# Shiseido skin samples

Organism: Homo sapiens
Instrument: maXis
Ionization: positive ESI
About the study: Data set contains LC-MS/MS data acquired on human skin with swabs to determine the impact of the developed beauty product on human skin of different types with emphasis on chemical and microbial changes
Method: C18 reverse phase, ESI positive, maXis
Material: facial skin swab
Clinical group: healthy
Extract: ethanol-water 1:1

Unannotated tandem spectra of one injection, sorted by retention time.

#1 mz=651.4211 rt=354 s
ProductMz:
103.078 172.115 390.823 417.829 444.206 449.235 478.345 517.926 528.297 576.550 646.151 648.405 648.910 649.413
height:
8 8 7 6 7 7 7 7 7 8 6 9 10 100

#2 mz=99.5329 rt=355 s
ProductMz:
79.018 80.994 88.024 96.978 97.030
height:
29 19 100 16 45

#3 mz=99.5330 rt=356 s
ProductMz:
79.018 80.993 88.022 97.026
height:
100 15 77 30

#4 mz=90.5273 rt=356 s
ProductMz:
79.021 88.026 90.525
height:
79 100 47

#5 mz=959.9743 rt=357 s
ProductMz:
210.112 647.750 703.755 756.691 775.362 851.350 862.247 888.569 909.140 933.637 944.023 955.389 957.618 959.984
height:
18 28 20 16 19 24 22 24 25 28 23 16 100 98

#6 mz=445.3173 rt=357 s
ProductMz:
282.153 308.950 344.281 358.877 359.046 359.876 363.796 389.841 398.344 410.702 424.827 426.158 443.258 445.318
height:
6 6 6 7 6 7 6 6 7 7 6 8 16 100

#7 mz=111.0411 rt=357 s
ProductMz:
79.522 88.022 90.529 98.512 99.531
height:
41 26 100 26 56

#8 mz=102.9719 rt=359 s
ProductMz:
79.018 84.960 84.988 85.026 88.027 92.103 97.026 98.032
height:
30 100 19 6 35 9 59 22

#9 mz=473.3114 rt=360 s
ProductMz:
175.130 197.106 271.922 280.099 311.897 323.375 334.314 368.195 372.800 387.838 433.831 446.835 471.362 473.312
height:
19 20 24 19 27 18 19 18 19 20 19 27 21 100

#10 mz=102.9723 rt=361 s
ProductMz:
84.960 88.025 91.030 102.971
height:
100 20 6 33

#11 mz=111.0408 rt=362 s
ProductMz:
87.003 88.022 92.951
height:
60 100 49

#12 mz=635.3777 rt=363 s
ProductMz:
133.090 147.119 167.062 177.122 251.080 309.284 337.097 337.307 467.742 514.398 556.557 566.319 627.009 635.380
height:
10 8 9 9 13 10 8 8 11 9 7 7 10 100

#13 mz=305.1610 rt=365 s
ProductMz:
173.132 175.025 212.235 231.029 257.123 259.090 262.925 289.885 303.181 305.158
height:
12 6 6 7 8 4 6 9 11 100

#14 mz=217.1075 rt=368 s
ProductMz:
158.962 200.949 204.099 204.952 217.106
height:
12 10 6 14 100

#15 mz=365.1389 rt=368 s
ProductMz:
179.035 217.007 233.931 272.888 278.088 303.837 311.169 317.879 322.305 327.879 336.883 346.125 361.681 365.142
height:
16 13 13 9 10 10 11 11 12 10 11 10 13 100

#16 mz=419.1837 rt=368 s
ProductMz:
279.159 295.826 320.882 321.143 323.855 330.901 332.147 339.889 365.140 368.886 408.879 416.363 417.222 419.179
height:
8 8 15 8 11 16 11 10 18 8 8 9 8 100

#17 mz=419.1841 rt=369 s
ProductMz:
95.087 258.992 277.006 333.139 335.873 341.267 353.870 365.140 367.697 383.155 401.165 406.662 408.362 419.181
height:
11 14 10 9 12 32 9 16 8 13 10 9 9 100

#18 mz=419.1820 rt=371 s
ProductMz:
222.967 240.987 277.004 365.145 366.146 369.873 377.865 378.027 384.157 399.353 401.170 405.858 410.364 419.181
height:
13 13 32 30 11 9 9 9 13 10 21 10 12 100

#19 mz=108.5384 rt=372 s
ProductMz:
79.095 88.028 97.024
height:
9 71 100

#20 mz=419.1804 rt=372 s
ProductMz:
93.095 167.039 265.896 277.002 293.868 295.008 301.216 324.175 330.882 339.893 383.156 401.153 417.202 419.176
height:
12 13 13 18 12 14 11 12 11 13 13 24 11 100

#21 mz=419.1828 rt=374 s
ProductMz:
119.089 223.053 240.988 241.195 306.964 321.120 352.895 356.842 366.836 380.835 387.189 395.220 401.167 419.181
height:
16 19 19 21 16 16 15 18 16 15 17 16 45 100

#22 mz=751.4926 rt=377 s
ProductMz:
101.062 233.071 234.150 311.287 531.879 557.777 566.468 619.250 651.109 698.427 715.437 745.749 747.506 748.496
height:
71 79 77 94 70 65 91 65 75 72 68 71 88 100

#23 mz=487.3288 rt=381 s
ProductMz:
176.155 240.243 274.882 284.029 294.910 319.837 324.976 392.376 464.817 484.780 485.283 485.323 485.793 487.323
height:
5 4 4 4 5 4 5 5 4 4 6 5 4 100

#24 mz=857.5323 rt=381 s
ProductMz:
168.059 560.238 585.296 676.139 683.729 701.352 737.676 758.665 790.312 795.663 799.195 854.575 855.026 857.524
height:
2 2 2 2 2 2 2 2 2 2 2 2 2 100

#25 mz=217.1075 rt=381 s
ProductMz:
97.989 131.004 140.037 147.872 174.968 197.989 201.089
height:
61 100 84 59 82 70 66

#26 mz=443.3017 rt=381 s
ProductMz:
244.906 267.133 303.218 307.115 317.213 337.386 347.869 353.711 366.188 428.843 429.809 437.186 440.765 443.297
height:
23 14 14 15 16 18 17 22 24 14 21 21 14 100

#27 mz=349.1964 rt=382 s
ProductMz:
189.047 211.090 221.092 237.055 270.922 289.847 290.893 320.898 329.207 331.874 331.892 338.889 347.199 349.195
height:
16 16 21 21 29 16 25 21 21 17 16 17 27 100

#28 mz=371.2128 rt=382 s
ProductMz:
147.123 207.056 211.093 233.108 264.891 285.875 303.229 306.904 321.908 340.892 341.145 354.863 368.862 371.208
height:
8 8 8 11 8 9 9 8 9 10 8 9 11 100

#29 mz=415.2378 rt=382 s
ProductMz:
133.105 189.072 202.027 233.068 255.075 255.114 277.126 286.140 292.884 307.103 351.137 393.157 406.219 415.235
height:
12 11 9 13 10 9 9 14 11 13 8 8 11 100

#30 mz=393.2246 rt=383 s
ProductMz:
167.067 173.131 175.143 233.109 242.118 255.229 264.126 343.033 361.820 365.074 372.233 382.065 391.229 393.219
height:
20 14 17 18 19 22 16 18 17 20 16 15 35 100
